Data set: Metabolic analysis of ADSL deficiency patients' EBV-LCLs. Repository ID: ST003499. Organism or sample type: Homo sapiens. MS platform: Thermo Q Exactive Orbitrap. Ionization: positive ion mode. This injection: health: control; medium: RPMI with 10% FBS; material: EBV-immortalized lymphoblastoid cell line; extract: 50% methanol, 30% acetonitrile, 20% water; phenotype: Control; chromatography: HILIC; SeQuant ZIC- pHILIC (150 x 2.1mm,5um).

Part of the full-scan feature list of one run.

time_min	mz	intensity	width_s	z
16.38	275.258	9.6e4	132	-
16.42	142.123	1.1e5	132	-
16.42	125.038	1.0e5	219	-
16.42	286.201	8.4e4	252	-
16.44	197.117	1.4e5	303	-
16.44	217.118	1.2e5	325	-
16.44	215.164	8.8e4	138	-
16.51	709.648	9.4e4	32	-
16.59	111.044	1.4e5	328	-
16.61	98.984	4.3e5	14	-
16.63	140.021	1.3e5	245	-
16.70	621.444	1.3e5	25	-
16.70	712.363	1.2e5	5	-
16.72	218.110	1.2e5	270	-
16.76	710.508	1.1e5	39	-
16.76	223.133	8.4e4	213	-
16.78	174.113	1.3e5	335	-
16.80	140.071	1.0e5	29	-
16.83	348.029	1.5e5	175	-
16.83	226.068	1.5e5	121	-
16.85	405.200	2.0e5	123	-
16.85	476.307	1.4e5	394	-
16.85	171.102	8.4e4	70	-
16.87	164.067	6.9e5	294	-
16.87	141.051	1.7e5	173	-
16.87	828.590	8.2e4	10	-
16.89	241.155	5.6e5	399	-
16.89	212.087	1.9e5	92	-
16.89	193.095	1.4e5	112	-
16.91	240.142	3.0e5	397	-
16.95	98.984	4.4e5	10	-
16.97	186.113	1.3e5	335	-
16.97	112.076	8.4e4	123	-
16.99	169.097	1.2e5	150	-
17.02	180.044	7.8e5	293	-
17.02	228.084	1.1e5	126	-
17.04	212.106	2.0e5	61	-
17.06	709.648	1.7e5	15	-
17.06	134.081	1.2e5	297	-
17.08	140.070	9.6e4	15	-
17.10	157.029	2.1e5	234	-
17.12	167.082	1.1e5	33	-
17.12	828.591	9.7e4	9	-
17.16	152.071	1.4e5	397	-
17.21	98.984	3.9e5	15	-
17.29	212.064	8.6e4	55	-
17.31	621.193	8.7e4	24	-
17.31	828.589	8.3e4	23	-
17.33	164.981	8.2e4	120	-
17.36	98.984	4.1e5	8	-
17.38	264.159	8.6e4	262	-
17.44	191.128	9.5e4	138	-
17.46	98.984	4.0e5	9	-
17.46	167.082	1.0e5	15	-
17.46	140.071	9.8e4	39	-
17.48	97.991	6.9e5	298	-
17.50	251.164	9.0e4	279	-
17.55	250.051	5.7e5	111	-
17.55	167.082	9.5e4	27	-
17.57	621.444	1.0e5	19	-
17.57	710.506	9.3e4	11	-
17.61	143.011	8.4e4	107	-
17.63	118.089	1.1e5	14	-
17.63	173.081	1.0e5	23	-
17.65	329.012	1.4e5	8	-
17.65	318.264	1.1e5	128	-
17.65	267.159	1.0e5	127	-
17.67	85.051	8.3e4	251	-
17.70	98.984	4.2e5	18	-
17.70	143.040	1.9e5	121	-
17.87	137.984	3.9e5	90	-
17.89	122.006	8.3e4	32	-
17.91	105.042	7.5e5	8	-
17.95	136.950	3.2e5	29	-
17.95	177.976	9.5e4	28	-
17.97	128.946	2.6e5	19	-
17.97	96.957	1.5e5	44	-
17.97	257.136	1.2e5	14	-
17.99	203.956	2.8e5	33	-
17.99	186.944	2.5e5	23	-
17.99	140.068	1.7e5	26	-
17.99	266.897	1.3e5	10	-
17.99	167.079	1.1e5	23	-
17.99	350.230	1.0e5	16	-
18.01	128.948	9.8e5	13	-
18.01	162.929	3.4e5	29	-
18.01	140.972	2.5e5	29	-
18.01	180.964	2.2e5	9	-
18.01	168.938	2.0e5	10	-
18.01	305.157	1.5e5	28	-
18.01	349.183	1.3e5	21	-
18.03	202.922	8.6e5	25	-
18.03	128.939	6.2e5	10	-
18.03	215.125	5.3e5	32	-
18.03	128.994	3.5e5	6	-
18.03	350.987	3.1e5	28	-
18.03	348.990	2.8e5	29	-
18.03	128.961	2.5e5	15	-
18.03	173.078	2.4e5	30	-
18.03	760.793	1.7e5	11	-
